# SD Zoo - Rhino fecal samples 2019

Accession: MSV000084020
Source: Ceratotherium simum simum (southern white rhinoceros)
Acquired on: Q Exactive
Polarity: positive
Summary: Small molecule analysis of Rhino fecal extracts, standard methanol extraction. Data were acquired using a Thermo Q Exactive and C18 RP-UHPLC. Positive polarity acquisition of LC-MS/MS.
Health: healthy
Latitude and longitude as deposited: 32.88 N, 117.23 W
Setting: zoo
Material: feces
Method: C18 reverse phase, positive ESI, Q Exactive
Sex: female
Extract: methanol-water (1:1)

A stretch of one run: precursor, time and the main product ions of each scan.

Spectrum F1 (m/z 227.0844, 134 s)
Peak m/z  Int.
59.0065  5
62.9167  5
71.0193  5
75.0978  6
90.9768  36
90.9816  7
114.9559  6
158.9633  7
191.1064  13
227.0855  100

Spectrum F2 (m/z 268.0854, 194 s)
Peak m/z  Int.
107.0492  14
171.0329  6
189.0437  4
209.0486  5
221.0964  8
227.0588  48
245.0698  100
246.0728  8
249.0903  6
263.0800  49

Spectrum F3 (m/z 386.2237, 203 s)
Peak m/z  Int.
102.0914  5
182.7950  4
281.7229  4
319.2921  5
340.0354  4
343.0846  7
367.2094  21
368.2102  7
369.0647  8
386.2231  100

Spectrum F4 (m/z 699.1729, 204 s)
Peak m/z  Int.
113.8731  5
160.0542  5
249.0432  7
325.0752  35
343.0852  38
369.0641  96
370.0698  11
387.0751  100
388.0768  8
515.4676  5

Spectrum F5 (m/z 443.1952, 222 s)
Peak m/z  Int.
118.0860  5
123.0419  3
143.8498  3
241.0748  29
259.0851  100
260.0886  5
277.0959  75
278.0956  4
375.1980  3
443.1938  23

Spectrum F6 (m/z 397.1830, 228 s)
Peak m/z  Int.
84.0809  36
123.0419  65
158.0906  30
187.9996  35
209.0782  71
213.0841  35
379.1729  40
397.1801  100

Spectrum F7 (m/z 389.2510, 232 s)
Peak m/z  Int.
53.8106  4
56.7766  6
56.7869  5
62.6695  5
93.6949  5
389.2503  100

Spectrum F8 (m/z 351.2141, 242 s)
Peak m/z  Int.
81.0700  5
132.9439  5
250.2039  4
333.2071  8
351.2140  100

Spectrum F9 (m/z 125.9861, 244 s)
Peak m/z  Int.
55.0547  11
56.9653  8
69.0703  2
79.0544  4
81.0699  5
84.9598  100
97.1011  4
102.9702  20
107.0854  3
120.9807  8

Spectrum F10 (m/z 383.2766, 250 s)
Peak m/z  Int.
74.0346  3
123.0419  4
123.1222  3
193.8764  3
262.3006  3
383.2786  100

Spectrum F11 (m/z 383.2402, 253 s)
Peak m/z  Int.
95.0858  8
162.7942  7
348.8208  9
365.2677  10
383.2381  100

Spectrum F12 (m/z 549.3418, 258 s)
Peak m/z  Int.
195.0794  8
299.1758  37
300.1829  100
424.2587  10
425.2671  9
549.3480  23

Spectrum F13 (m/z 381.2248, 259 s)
Peak m/z  Int.
61.9241  4
120.8809  4
127.0849  4
130.0056  4
186.9007  5
198.8623  4
227.1501  4
250.8884  5
274.8754  4
381.2242  100

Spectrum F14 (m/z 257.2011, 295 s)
Peak m/z  Int.
127.9589  5
134.0966  13
140.0682  60
161.0119  5
193.8976  5
213.1373  6
257.2014  100

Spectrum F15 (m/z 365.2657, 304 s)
Peak m/z  Int.
91.0293  4
193.0833  5
315.3719  4
334.3764  5
365.2670  100

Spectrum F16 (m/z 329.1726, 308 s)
Peak m/z  Int.
81.0699  6
90.8885  6
123.0419  10
255.1222  8
327.1059  6
329.1726  100

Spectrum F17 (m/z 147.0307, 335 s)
Peak m/z  Int.
97.0074  4
119.0859  2
122.0193  6
123.9644  11
124.0149  100
142.0255  11
147.0308  4

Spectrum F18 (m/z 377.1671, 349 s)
Peak m/z  Int.
56.9653  31
170.9635  29
188.9735  27
281.1788  18
295.1949  55
299.1898  98
313.2048  25
317.2007  44
359.1561  18
377.1665  100

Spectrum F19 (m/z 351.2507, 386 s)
Peak m/z  Int.
113.9534  4
123.0413  12
179.0675  4
233.1163  4
237.1091  5
269.1150  4
293.1355  7
297.3552  4
322.0568  4
351.2499  100

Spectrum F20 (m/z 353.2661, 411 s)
Peak m/z  Int.
123.0417  14
170.9818  7
181.0839  12
209.0783  7
223.0936  8
235.7792  6
306.1941  8
323.3563  7
353.2664  100

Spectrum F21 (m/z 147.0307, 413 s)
Peak m/z  Int.
64.9276  8
97.0076  4
105.9539  4
119.0856  5
122.0193  4
123.9643  47
124.0149  100
130.0284  3
142.0253  13
147.0308  3

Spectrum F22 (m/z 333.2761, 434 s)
Peak m/z  Int.
78.8850  6
86.9848  5
91.0544  7
161.0762  7
171.8792  6
252.2005  6
261.9016  6
333.2764  100

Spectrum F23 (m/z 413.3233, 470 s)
Peak m/z  Int.
104.0364  7
123.0413  9
209.0788  9
274.0218  8
301.1407  8
333.2922  7
413.3237  100

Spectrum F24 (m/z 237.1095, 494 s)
Peak m/z  Int.
62.0131  5
86.0966  5
123.0416  17
179.0679  49
237.1100  100

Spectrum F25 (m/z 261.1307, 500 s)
Peak m/z  Int.
70.0413  5
103.0577  6
108.9832  6
153.8665  6
261.1310  100

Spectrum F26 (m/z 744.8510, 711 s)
Peak m/z  Int.
64.9778  56
90.9766  7
158.9639  4
182.0586  3
200.9520  100
226.9524  9
336.9272  25
404.9199  4
492.9572  4
681.0212  4
